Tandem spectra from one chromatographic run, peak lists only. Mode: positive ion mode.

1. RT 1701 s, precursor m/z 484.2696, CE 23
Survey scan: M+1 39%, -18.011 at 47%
# main peaks (>25%)
88.949, 136.853, 162.196, 201.223, 340.928, 484.277

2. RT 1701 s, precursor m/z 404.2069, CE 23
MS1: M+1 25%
# main peaks (>25%)
99.945, 141.969, 221.094, 228.969, 235.957, 315.844

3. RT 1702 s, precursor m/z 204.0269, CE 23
# main peaks (>25%)
204.027
# other peaks (<25%)
87.982, 88.978, 202.089

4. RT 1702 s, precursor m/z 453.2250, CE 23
# main peaks (>25%)
56.909, 147.847, 281.284, 294.955, 318.199, 388.189, 453.225

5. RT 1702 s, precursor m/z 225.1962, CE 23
# main peaks (>25%)
202.089, 225.196
# other peaks (<25%)
83.022

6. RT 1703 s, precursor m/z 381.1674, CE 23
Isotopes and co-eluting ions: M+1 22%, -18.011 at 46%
# main peaks (>25%)
381.167
# other peaks (<25%)
59.015, 104.893, 228.970, 258.762, 281.733, 306.371, 341.773

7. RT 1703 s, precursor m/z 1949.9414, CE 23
# main peaks (>25%)
187.325, 189.609, 202.090, 258.573, 323.833, 510.079, 540.880, 597.189, 613.503, 764.327, 915.541, 1511.675, 1526.183, 1574.886, 1611.985, 1676.647, 1837.528, 1920.908

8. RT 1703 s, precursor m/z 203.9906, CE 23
# main peaks (>25%)
203.990
# other peaks (<25%)
173.970

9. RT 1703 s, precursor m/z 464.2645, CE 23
# main peaks (>25%)
88.978, 128.054, 153.027, 212.173, 323.218, 325.237

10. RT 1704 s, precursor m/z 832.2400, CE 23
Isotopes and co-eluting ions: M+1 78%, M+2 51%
# main peaks (>25%)
355.070
# other peaks (<25%)
88.978, 107.967, 127.147, 175.971, 221.084, 228.963, 281.052, 299.063, 334.208, 401.454, 429.088, 433.187, 503.106

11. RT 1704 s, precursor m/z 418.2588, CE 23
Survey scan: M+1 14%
# main peaks (>25%)
61.041, 73.089, 78.962, 219.169, 375.414

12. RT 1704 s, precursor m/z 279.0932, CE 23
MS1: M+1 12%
# main peaks (>25%)
279.093
# other peaks (<25%)
53.996, 56.079, 163.801, 203.778

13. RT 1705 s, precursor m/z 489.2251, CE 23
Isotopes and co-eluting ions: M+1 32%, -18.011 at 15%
# main peaks (>25%)
489.226
# other peaks (<25%)
101.021, 228.968, 339.341, 353.429, 424.968, 447.549

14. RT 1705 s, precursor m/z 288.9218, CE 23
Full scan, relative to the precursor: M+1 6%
# main peaks (>25%)
172.149, 220.935, 270.307, 274.886

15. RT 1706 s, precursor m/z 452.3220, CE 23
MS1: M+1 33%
# main peaks (>25%)
109.861, 258.869, 303.862, 324.764, 443.738

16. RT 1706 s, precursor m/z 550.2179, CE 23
# main peaks (>25%)
88.059, 110.104, 254.884, 309.890

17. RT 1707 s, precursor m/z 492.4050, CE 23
# main peaks (>25%)
81.868, 219.897, 228.960, 327.664, 388.157, 432.399

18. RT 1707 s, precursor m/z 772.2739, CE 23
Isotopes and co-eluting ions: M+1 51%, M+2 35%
# main peaks (>25%)
91.060, 114.146, 164.921, 221.084, 228.968, 297.038, 339.882, 457.520, 555.597, 621.033
# other peaks (<25%)
227.186

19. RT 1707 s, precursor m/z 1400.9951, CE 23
# main peaks (>25%)
172.082, 184.935, 201.807, 249.904, 454.023, 816.437, 862.838, 1079.782, 1157.517, 1237.538

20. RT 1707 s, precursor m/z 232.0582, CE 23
# main peaks (>25%)
232.058
# other peaks (<25%)
52.215, 60.829, 94.713, 98.014, 131.388, 150.536, 158.647, 174.266

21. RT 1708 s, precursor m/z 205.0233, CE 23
# main peaks (>25%)
88.978, 205.023
# other peaks (<25%)
48.033, 57.901, 76.022, 95.898, 111.063

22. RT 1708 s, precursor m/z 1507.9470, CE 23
# main peaks (>25%)
160.672, 163.469, 218.363, 236.201, 292.055, 654.757, 958.190

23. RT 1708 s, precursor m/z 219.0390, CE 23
# main peaks (>25%)
202.090, 219.039
# other peaks (<25%)
50.035, 66.950, 87.991, 91.999, 132.094, 157.826, 216.998

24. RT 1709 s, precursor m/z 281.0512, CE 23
# main peaks (>25%)
55.944, 88.978, 228.966, 281.050

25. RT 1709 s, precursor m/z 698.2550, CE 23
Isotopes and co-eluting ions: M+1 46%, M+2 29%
# main peaks (>25%)
80.948, 135.037, 228.961, 678.706

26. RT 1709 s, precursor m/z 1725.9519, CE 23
# main peaks (>25%)
157.641, 184.274, 337.152, 718.127, 768.731, 961.274, 1092.039, 1342.873

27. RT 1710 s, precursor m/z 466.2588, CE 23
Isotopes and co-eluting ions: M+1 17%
# main peaks (>25%)
228.966
# other peaks (<25%)
173.861, 239.910, 310.851, 360.917

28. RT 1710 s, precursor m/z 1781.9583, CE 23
# main peaks (>25%)
202.078, 1628.468, 1692.231
# other peaks (<25%)
157.175, 159.761, 212.089, 543.720, 731.783, 1507.833

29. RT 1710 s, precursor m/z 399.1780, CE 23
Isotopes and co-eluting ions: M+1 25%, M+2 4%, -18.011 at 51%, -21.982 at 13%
# main peaks (>25%)
399.177
# other peaks (<25%)
57.902, 102.112, 139.983, 154.918, 179.863, 196.213, 202.078, 228.967, 385.794

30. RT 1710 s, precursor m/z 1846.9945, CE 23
# main peaks (>25%)
202.078
# other peaks (<25%)
167.935, 177.787, 193.140, 197.001, 212.879, 259.885, 313.156, 387.382, 436.250, 437.864, 690.678, 781.448, 964.039, 1819.045

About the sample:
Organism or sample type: Homo sapiens
MS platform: Thermo Orbitrap Exploris 240
Study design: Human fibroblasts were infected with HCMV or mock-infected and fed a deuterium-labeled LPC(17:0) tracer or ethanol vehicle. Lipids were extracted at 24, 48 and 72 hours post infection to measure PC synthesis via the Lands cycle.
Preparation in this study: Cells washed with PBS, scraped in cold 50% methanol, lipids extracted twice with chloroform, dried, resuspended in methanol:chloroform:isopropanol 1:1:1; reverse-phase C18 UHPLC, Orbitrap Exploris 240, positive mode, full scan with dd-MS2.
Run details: material: cultured fibroblast cells; time: 24 hours post infection; strain: HFF-hTERT fibroblasts; treatment: mock infection
Data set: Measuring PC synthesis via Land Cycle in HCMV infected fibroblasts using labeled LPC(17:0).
